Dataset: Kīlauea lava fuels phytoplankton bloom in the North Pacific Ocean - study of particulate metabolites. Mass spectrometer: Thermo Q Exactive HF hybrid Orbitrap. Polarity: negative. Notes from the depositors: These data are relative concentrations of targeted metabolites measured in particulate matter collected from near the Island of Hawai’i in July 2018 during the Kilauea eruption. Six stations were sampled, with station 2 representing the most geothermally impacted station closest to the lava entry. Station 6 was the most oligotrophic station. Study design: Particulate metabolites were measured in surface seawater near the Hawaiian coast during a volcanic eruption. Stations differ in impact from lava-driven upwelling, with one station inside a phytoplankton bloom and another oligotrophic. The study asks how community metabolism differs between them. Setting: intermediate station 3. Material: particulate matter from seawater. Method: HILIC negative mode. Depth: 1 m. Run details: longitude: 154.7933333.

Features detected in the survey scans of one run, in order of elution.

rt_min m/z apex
10.90 180.9461 2.8e4
10.90 130.9562 2.6e4
10.90 679.6627 2.0e4
10.91 108.9187 1.3e5
10.91 498.3259 1.2e5
10.91 802.0059 6.6e4
10.91 834.6792 6.5e4
10.91 658.0018 6.2e4
10.91 194.8094 6.1e4
10.91 697.9971 6.0e4
10.91 436.4882 5.4e4
10.91 368.6649 5.2e4
10.91 678.3320 5.1e4
10.91 676.3347 4.9e4
10.91 586.6638 4.6e4
10.91 553.9916 4.5e4
10.91 99.0076 4.4e4
10.91 587.3300 4.3e4
10.91 305.9775 4.2e4
10.91 370.6621 4.0e4
10.91 730.6704 3.7e4
10.91 191.0557 3.6e4
10.91 640.3341 3.6e4
10.91 837.5074 3.6e4
10.91 820.3391 3.6e4
10.91 514.6620 3.6e4
10.91 767.3368 3.4e4
10.91 142.0500 3.4e4
10.91 252.9737 3.3e4
10.91 693.6703 3.1e4
10.91 513.9966 3.1e4
10.91 130.5037 2.9e4
10.91 781.0103 2.8e4
10.91 466.9845 2.8e4
10.91 748.3382 2.8e4
10.91 643.6620 2.4e4
10.91 459.9947 2.4e4
10.91 152.8589 2.1e4
10.91 749.0006 2.0e4
10.91 364.6707 1.8e4
